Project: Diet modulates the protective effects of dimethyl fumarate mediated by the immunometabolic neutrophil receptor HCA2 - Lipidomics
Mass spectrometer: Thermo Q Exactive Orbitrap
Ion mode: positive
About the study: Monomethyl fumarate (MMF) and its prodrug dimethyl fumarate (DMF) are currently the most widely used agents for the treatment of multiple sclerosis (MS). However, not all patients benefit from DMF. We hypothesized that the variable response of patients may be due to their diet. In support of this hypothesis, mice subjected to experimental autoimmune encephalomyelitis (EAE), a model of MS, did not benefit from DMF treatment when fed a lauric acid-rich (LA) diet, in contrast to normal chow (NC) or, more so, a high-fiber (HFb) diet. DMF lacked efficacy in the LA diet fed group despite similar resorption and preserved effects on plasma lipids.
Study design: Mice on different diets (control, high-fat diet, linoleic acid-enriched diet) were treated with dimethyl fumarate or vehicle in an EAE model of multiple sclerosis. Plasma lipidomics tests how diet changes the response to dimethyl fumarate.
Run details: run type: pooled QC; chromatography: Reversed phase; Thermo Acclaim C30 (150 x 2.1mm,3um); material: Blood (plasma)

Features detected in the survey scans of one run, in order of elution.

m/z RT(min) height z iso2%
1490.8729 12.05 1.2e5 1 -
1164.5090 12.05 9.2e4 - -
905.5630 12.05 8.8e4 - -
768.5897 12.09 4.2e6 1 -
931.5801 12.09 2.0e5 - -
982.5759 12.09 1.6e5 - -
1124.5441 12.09 1.4e5 - -
1098.5247 12.09 1.1e5 - -
1233.5027 12.09 9.1e4 - -
827.5496 12.09 8.9e4 1 -
846.5993 12.11 2.1e6 1 -
914.5872 12.11 6.3e5 1 -
771.6400 12.11 2.6e5 - -
754.5751 12.11 2.5e5 1 -
853.5677 12.11 1.4e5 1 -
523.4731 12.11 1.1e5 - -
709.5160 12.11 9.3e4 - -
960.7713 12.11 9.0e4 - -
1050.5652 12.11 8.7e4 1 -
563.4657 12.14 6.1e5 1 -
972.5477 12.14 1.4e5 1 -
827.6662 12.18 1.3e5 1 -
804.5924 12.18 1.1e5 - -
794.5715 12.21 9.9e5 1 -
653.5517 12.21 2.2e5 1 -
634.5420 12.21 1.9e5 - -
816.5518 12.21 1.9e5 1 -
838.5388 12.21 1.7e5 1 -
861.6865 12.21 1.5e5 1 -
617.5154 12.21 1.1e5 1 -
599.5051 12.21 9.4e4 - -
639.4976 12.24 8.1e5 1 9
631.5676 12.24 6.4e5 1 12
691.5296 12.24 5.7e5 1 9
770.5715 12.24 5.5e5 1 -
702.5457 12.24 4.0e5 1 -
908.6246 12.24 2.3e5 1 -
913.5790 12.24 2.2e5 - -
629.5528 12.24 1.9e5 1 -
935.5658 12.24 1.9e5 1 -
686.5738 12.24 1.7e5 1 -
792.5536 12.24 1.4e5 1 -
724.5280 12.24 1.2e5 1 -
746.5153 12.24 1.1e5 1 -
669.5468 12.24 9.6e4 1 -
1003.5511 12.24 8.8e4 - -
589.4815 12.26 1.6e6 1 8
549.4891 12.26 2.9e5 1 -
778.5772 12.29 3.0e6 1 12
773.6265 12.29 1.3e6 - -
637.5570 12.29 6.3e5 1 -
800.5607 12.29 6.1e5 1 15
822.5409 12.29 4.6e5 1 -
890.5276 12.29 2.1e5 1 -
958.5156 12.29 1.9e5 1 -
584.5267 12.29 1.5e5 1 -
605.4552 12.29 1.0e5 - -
1026.5063 12.29 9.0e4 1 -
660.5580 12.33 1.0e6 1 11
958.6919 12.33 6.4e5 1 19
643.5315 12.33 4.4e5 1 11
681.4867 12.33 4.1e5 1 16
339.2897 12.33 1.0e5 - -
980.6756 12.33 1.0e5 - -
665.5131 12.36 4.0e6 1 12
625.5210 12.36 2.7e5 1 -
679.4316 12.36 9.0e4 - -
822.6378 12.40 1.8e6 1 -
728.5608 12.40 1.9e5 1 -
589.5565 12.40 1.6e5 1 -
685.4360 12.40 1.4e5 1 -
696.5580 12.40 1.1e5 - -
701.5121 12.40 1.0e5 - -
615.4965 12.43 2.2e6 1 8
774.5427 12.43 1.3e6 1 -
770.6068 12.43 1.3e6 1 -
796.5261 12.43 8.8e5 1 -
611.5410 12.43 5.9e5 1 -
575.5040 12.43 4.5e5 1 -
1464.8955 12.43 3.5e5 1 51
844.6202 12.43 3.4e5 1 -
1527.3701 12.43 3.2e5 1 -
605.5508 12.43 2.5e5 1 -
907.5756 12.43 2.3e5 1 -
850.6305 12.43 2.2e5 1 17
792.5892 12.43 2.2e5 1 -
1589.8639 12.43 1.5e5 1 -
1094.5491 12.43 1.3e5 1 -
881.5025 12.43 1.2e5 - -
859.6664 12.43 1.1e5 - -
631.4708 12.43 1.0e5 - -
848.5421 12.43 9.5e4 - -
1162.5385 12.43 8.9e4 - -
786.4222 12.43 8.7e4 - -
818.6034 12.46 3.3e6 1 -
1526.8689 12.46 1.1e6 1 45
774.9301 12.46 1.1e6 2 -
984.7068 12.46 6.0e5 1 22
1594.8578 12.46 5.9e5 1 38
864.5100 12.46 4.1e5 1 -
932.5002 12.46 2.5e5 1 -
1611.8472 12.46 2.5e5 1 39
1515.8791 12.46 2.3e5 2 -
1584.8307 12.46 2.2e5 - -
842.9161 12.46 2.0e5 2 -
1175.2379 12.46 1.8e5 - -
1000.4867 12.46 1.6e5 - -
1279.8267 12.46 1.6e5 - -
1662.8502 12.46 1.5e5 1 -
1730.8309 12.46 1.4e5 1 -
880.5577 12.46 1.3e5 1 -
819.9145 12.46 1.1e5 - -
406.3293 12.46 1.0e5 - -
1068.4727 12.46 1.0e5 - -
1520.8577 12.46 9.4e4 - -
890.6622 12.46 8.5e4 - -
890.5867 12.50 1.4e6 1 -
928.6022 12.50 1.0e6 1 18
886.5919 12.50 3.5e5 1 23
958.5742 12.50 3.4e5 1 -
1180.7344 12.50 3.2e5 2 -
945.5951 12.50 2.1e5 1 -
996.5921 12.50 2.1e5 - -
1026.5626 12.50 2.0e5 1 -
1564.1688 12.50 2.0e5 1 -
800.5404 12.50 2.0e5 - -
1197.9828 12.50 1.8e5 1 -
1214.7308 12.50 1.6e5 1 -
829.1000 12.50 1.4e5 2 -
1194.2444 12.50 1.4e5 2 -
1064.5774 12.50 1.3e5 - -
1169.7421 12.50 1.3e5 2 -
1587.1512 12.50 1.2e5 - -
413.2664 12.50 1.2e5 - -
1215.2272 12.50 1.1e5 2 -
1672.2235 12.50 1.0e5 - -
853.9059 12.50 9.3e4 - -
897.6820 12.50 9.2e4 1 -
954.5810 12.50 9.1e4 - -
888.6477 12.50 8.5e4 - -
919.5763 12.55 8.7e5 1 18
850.5732 12.55 4.6e5 1 -
892.5573 12.55 3.9e5 - -
1646.2075 12.55 2.8e5 1 60
1625.2317 12.55 2.5e5 - -
987.5638 12.55 2.4e5 - -
835.0993 12.55 2.0e5 - -
726.1643 12.55 1.8e5 - -
1123.5394 12.55 1.5e5 1 -
1613.2325 12.55 1.4e5 - -
838.5476 12.55 1.4e5 - -
813.7225 12.55 1.4e5 - -
918.5696 12.55 1.3e5 - -
1052.5764 12.55 1.3e5 1 -
1096.5180 12.55 1.2e5 - -
641.5471 12.55 1.1e5 - -
1249.2260 12.55 1.0e5 - -
1032.5494 12.55 9.9e4 - -
741.1963 12.55 9.1e4 - -
600.5202 12.60 2.7e6 1 -
970.5739 12.60 1.0e6 1 20
812.5550 12.60 5.4e5 1 -
1106.5498 12.60 4.6e5 1 27
621.4494 12.60 4.4e5 1 -
1187.9630 12.60 3.9e5 1 -
871.6686 12.60 3.7e5 1 -
916.6019 12.60 2.9e5 1 -
812.5149 12.60 2.8e5 1 -
383.3155 12.60 2.5e5 - -
503.1077 12.60 2.2e5 - -
984.5913 12.60 1.9e5 1 -
870.6696 12.60 1.8e5 - -
725.1636 12.60 1.8e5 - -
1120.5628 12.60 1.6e5 1 -
704.5598 12.60 1.3e5 - -
1028.5314 12.60 1.2e5 - -
1056.5532 12.60 8.9e4 - -
1038.5615 12.62 6.0e5 1 25
628.5514 12.62 2.7e5 - -
1174.5372 12.62 2.1e5 1 -
439.3779 12.62 1.8e5 - -
960.5440 12.62 1.5e5 - -
1242.5242 12.62 1.3e5 - -
997.5925 12.62 1.3e5 - -
1191.5278 12.62 1.3e5 - -
1188.5514 12.66 1.2e5 - -
848.6521 12.69 1.3e6 1 16
766.6112 12.69 1.1e6 1 12
870.6347 12.69 2.1e5 - -
1167.7265 12.69 1.8e5 2 -
943.6120 12.69 1.5e5 - -
1280.8295 12.69 1.4e5 - -
393.2974 12.69 1.2e5 - -
807.6355 12.72 2.2e6 1 15
862.6307 12.72 1.3e6 1 -
934.6904 12.72 3.9e5 1 -
875.6241 12.72 3.9e5 1 18
1585.8326 12.72 2.1e5 1 38
1490.3655 12.72 1.8e5 - -
1011.5992 12.72 1.5e5 - -
1478.8715 12.74 3.7e6 1 38
1473.9171 12.74 2.5e6 1 40
1500.8535 12.74 8.0e5 1 40
761.9219 12.74 6.3e5 2 -
1568.8410 12.74 4.1e5 1 -
588.5328 12.74 3.2e5 1 -
1438.8792 12.74 2.0e5 - -
1636.8255 12.74 1.5e5 - -
1501.3572 12.74 1.5e5 - -
1427.1019 12.74 1.2e5 - -
1563.8429 12.74 1.2e5 - -
548.5398 12.74 9.5e4 - -
742.6108 12.74 9.3e4 - -
804.5909 12.74 8.8e4 - -
1253.8092 12.74 8.8e4 - -
842.5408 12.77 1.9e5 - -
884.6153 12.77 1.8e5 1 -
1157.2351 12.77 1.3e5 - -
1155.7281 12.77 1.2e5 - -
1559.8140 12.77 1.1e5 - -
829.9090 12.77 9.5e4 - -
852.5700 12.81 1.7e6 1 15
575.5035 12.81 1.5e6 1 -
610.5409 12.81 1.3e6 1 -
631.4704 12.81 3.5e5 1 -
920.5543 12.81 3.0e5 1 -
1377.0910 12.81 2.8e5 - -
988.5421 12.81 2.6e5 - -
867.5932 12.81 1.1e5 - -
871.6349 12.81 9.9e4 - -
781.6214 12.84 1.4e6 1 17
794.6017 12.84 1.4e6 1 -
631.5754 12.84 5.0e5 - -
1221.3470 12.84 4.4e5 1 72
750.5393 12.84 3.8e5 - -
716.5961 12.84 3.3e5 - -
772.5249 12.84 2.8e5 - -
800.5552 12.84 2.4e5 - -
805.6300 12.84 2.1e5 - -
636.5557 12.89 3.8e6 1 11
728.5592 12.89 1.7e6 1 -
1403.1045 12.89 1.1e6 1 39
820.6199 12.89 8.2e5 1 -
619.5289 12.89 6.0e5 - -
776.5551 12.89 4.7e5 - -
798.5390 12.89 3.9e5 - -
1517.1703 12.89 3.5e5 - -
609.5919 12.89 3.5e5 1 -
797.5881 12.89 3.5e5 - -
337.2728 12.89 3.0e5 - -
796.5823 12.89 2.4e5 - -
826.5708 12.93 3.7e6 1 20
754.5738 12.93 3.5e6 1 14
601.5180 12.93 3.2e6 1 -
868.5555 12.93 1.8e6 1 32
799.6065 12.93 1.5e6 2 -
850.6311 12.93 1.4e6 1 14
1624.2149 12.93 1.3e6 1 35
847.6641 12.93 1.2e6 1 -
1572.1891 12.93 1.2e6 1 65
1550.2078 12.93 1.2e6 1 36
613.5555 12.93 1.0e6 1 -
810.5177 12.93 8.3e5 - -
817.6432 12.93 6.9e5 - -
1542.1817 12.93 6.8e5 - -
1217.9131 12.93 6.5e5 - -
960.5917 12.93 6.4e5 1 -
936.5436 12.93 5.8e5 1 44
788.4759 12.93 5.1e5 - -
1191.3919 12.93 5.0e5 2 -
1233.3806 12.93 4.9e5 2 -
894.5615 12.93 4.7e5 - -
1031.5489 12.93 3.6e5 - -
872.6129 12.93 3.3e5 - -
801.1117 12.93 3.0e5 - -
1008.5458 12.93 2.9e5 - -
1099.5366 12.93 2.6e5 - -
922.6138 12.93 2.4e5 - -
980.5612 12.93 2.1e5 - -
946.5731 13.00 3.9e6 1 14
1666.1936 13.00 3.8e6 1 51
1621.2604 13.00 3.5e6 1 50
811.0990 13.00 3.0e6 1 -
1598.7085 13.00 2.4e6 1 -
1238.3963 13.00 1.9e6 2 -
892.6010 13.00 1.6e6 1 -
1215.9311 13.00 1.6e6 2 -
1610.2331 13.00 1.2e6 1 -
751.5243 13.00 1.2e6 1 -
1272.3880 13.00 1.1e6 2 -
1193.4114 13.00 1.1e6 2 -
1015.5657 13.00 1.0e6 1 -
1249.9247 13.00 9.4e5 2 -
1689.2425 13.00 8.7e5 1 -
1734.1793 13.00 8.3e5 1 43
1306.3839 13.00 7.4e5 2 -
1610.7333 13.00 6.4e5 1 -
1587.7192 13.00 6.3e5 - -
770.5692 13.00 5.9e5 - -
1632.1986 13.00 5.8e5 2 -
990.7032 13.00 5.5e5 - -
1684.1801 13.00 5.3e5 - -
1284.4196 13.00 5.0e5 - -
1246.8958 13.00 4.7e5 2 -
1251.4198 13.00 4.6e5 - -
1596.1926 13.00 4.6e5 1 -
872.5672 13.00 4.6e5 - -
1374.8726 13.00 4.4e5 2 -
1340.3756 13.00 4.1e5 2 -
1267.8766 13.00 4.1e5 - -
780.5904 13.00 3.8e5 - -
1992.5119 13.00 3.8e5 - -
1318.4061 13.00 3.7e5 - -
1284.9156 13.00 3.5e5 - -
789.2051 13.00 3.1e5 - -
912.5766 13.00 2.4e5 2 -
953.5361 13.00 2.3e5 - -
1302.8717 13.00 2.1e5 - -
1155.6013 13.00 2.0e5 - -
997.5294 13.00 2.0e5 - -
773.5923 13.00 1.4e5 - -
895.5757 13.04 3.4e6 1 16
826.6309 13.04 2.5e6 1 14
901.6371 13.04 1.6e6 1 14
822.1236 13.04 6.8e5 1 -
844.5906 13.04 6.2e5 2 -
849.6190 13.04 4.8e5 - -
879.0849 13.04 4.0e5 - -
969.6246 13.04 3.6e5 - -
848.6140 13.04 3.2e5 - -
1314.8776 13.04 3.1e5 - -
1126.7640 13.04 2.9e5 - -
920.5967 13.04 2.7e5 - -
1348.8813 13.04 2.3e5 - -
631.4902 13.04 1.8e5 - -
963.5657 13.09 5.7e5 1 -
1028.5745 13.09 4.6e5 1 -
940.5550 13.09 2.7e5 1 -
1009.5500 13.09 1.8e5 - -
1014.5612 13.12 1.8e6 - -
1082.5482 13.15 1.2e6 1 18
1150.5351 13.15 5.5e5 1 25
1218.5215 13.15 4.1e5 1 -
1096.5659 13.15 4.1e5 1 -
742.6096 13.15 3.9e5 1 -
1004.5296 13.15 3.3e5 1 -
1286.5138 13.15 2.9e5 1 -
1072.5171 13.15 2.8e5 - -
1164.5499 13.15 2.7e5 1 -
1167.5250 13.15 2.3e5 1 -
1232.5417 13.15 1.7e5 - -
1140.5086 13.15 1.7e5 1 -
1105.6033 13.15 1.6e5 - -
992.5591 13.15 1.5e5 - -
1300.5252 13.15 1.4e5 - -
877.5754 13.15 1.3e5 - -
1235.5156 13.15 1.2e5 - -
774.6015 13.15 1.1e5 - -
864.6482 13.18 1.7e6 1 20
846.6707 13.18 5.5e5 - -
886.6278 13.18 3.4e5 1 -
1479.1389 13.18 2.1e5 1 -
1032.5540 13.18 1.9e5 - -
984.7078 13.18 1.7e5 1 -
1499.9332 13.18 1.6e5 - -
1592.2428 13.18 1.6e5 1 -
669.5447 13.18 1.3e5 - -
1178.5781 13.18 1.0e5 - -
734.6059 13.18 9.4e4 - -
923.6112 13.18 8.8e4 - -
764.6411 13.20 3.1e5 1 -
686.5729 13.20 2.6e5 1 -
1504.8877 13.20 2.3e5 1 52
782.6543 13.20 2.0e5 - -
1189.7905 13.20 1.6e5 - -
1167.8121 13.20 1.3e5 - -
602.5875 13.20 1.1e5 - -
1354.5012 13.20 9.3e4 - -
804.6315 13.23 7.4e5 1 14
691.5286 13.23 6.8e5 1 -
1482.9072 13.23 2.4e5 1 60
929.7330 13.23 1.7e5 1 -
1501.9481 13.23 1.2e5 - -
824.1038 13.23 1.2e5 - -
918.6229 13.26 1.2e5 - -
904.6027 13.30 1.2e6 1 17
730.5761 13.30 1.0e6 1 16
589.5560 13.30 4.4e5 1 -
752.5585 13.30 3.0e5 1 -
774.5419 13.30 2.3e5 1 -
842.5281 13.30 9.0e4 - -
778.6193 13.33 8.6e5 1 -
778.5774 13.33 8.6e5 1 -
698.2564 13.33 7.3e5 1 53
738.6258 13.33 3.3e5 1 -
1398.1512 13.33 3.3e5 1 48
756.6374 13.33 2.5e5 1 -
1040.5797 13.33 2.0e5 - -
800.5592 13.33 2.0e5 1 -
990.7059 13.33 1.8e5 1 -
